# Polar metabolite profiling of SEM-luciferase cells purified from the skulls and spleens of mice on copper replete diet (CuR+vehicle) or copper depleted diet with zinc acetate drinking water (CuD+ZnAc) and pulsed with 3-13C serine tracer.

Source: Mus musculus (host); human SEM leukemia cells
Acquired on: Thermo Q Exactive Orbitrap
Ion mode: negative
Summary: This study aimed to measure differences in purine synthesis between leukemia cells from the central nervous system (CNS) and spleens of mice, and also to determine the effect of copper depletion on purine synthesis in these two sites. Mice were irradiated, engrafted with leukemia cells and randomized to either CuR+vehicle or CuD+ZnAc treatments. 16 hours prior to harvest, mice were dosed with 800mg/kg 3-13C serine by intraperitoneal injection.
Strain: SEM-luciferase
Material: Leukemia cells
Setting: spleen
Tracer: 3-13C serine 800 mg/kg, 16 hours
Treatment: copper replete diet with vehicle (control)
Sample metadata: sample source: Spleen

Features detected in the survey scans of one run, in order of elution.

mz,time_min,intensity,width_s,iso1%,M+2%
171.103,10.38,2.0e5,49,-,-
237.125,10.38,2.0e5,17,-,-
452.994,10.38,1.7e5,9,-,-
182.046,10.38,1.5e5,6,-,-
415.038,10.40,1.6e6,19,22,-
602.988,10.40,7.5e5,30,-,-
556.980,10.40,2.0e5,8,-,-
381.105,10.40,1.9e5,24,-,-
162.020,10.40,1.8e5,13,-,-
195.051,10.42,5.6e5,20,-,-
426.033,10.42,5.1e5,8,-,-
399.043,10.42,2.5e5,32,-,-
547.222,10.42,2.4e5,10,-,-
261.026,10.42,2.3e5,24,-,-
244.971,10.42,2.3e5,8,-,-
422.791,10.42,2.0e5,8,-,-
279.053,10.44,6.9e5,17,-,-
230.000,10.44,2.4e5,21,-,-
437.006,10.44,2.1e5,7,-,-
243.063,10.44,2.0e5,16,-,-
278.057,10.44,1.9e5,12,-,-
307.048,10.46,9.4e5,16,-,-
423.000,10.46,6.9e5,10,-,-
587.032,10.46,5.3e5,13,-,-
522.043,10.46,2.6e5,13,-,-
795.056,10.46,2.3e5,9,-,-
457.996,10.46,2.2e5,15,-,-
269.132,10.46,2.0e5,9,-,-
202.036,10.46,1.8e5,34,-,-
267.015,10.46,1.3e5,17,-,-
483.045,10.48,3.6e5,16,-,-
311.063,10.48,3.0e5,28,-,-
306.052,10.48,2.3e5,13,-,-
101.061,10.50,2.1e5,7,-,-
128.010,10.50,1.7e5,10,-,-
123.995,10.50,1.5e5,8,-,-
456.994,10.52,1.1e6,17,-,-
378.037,10.52,7.5e5,28,-,-
367.989,10.52,3.9e5,15,-,-
289.116,10.52,3.7e5,12,-,-
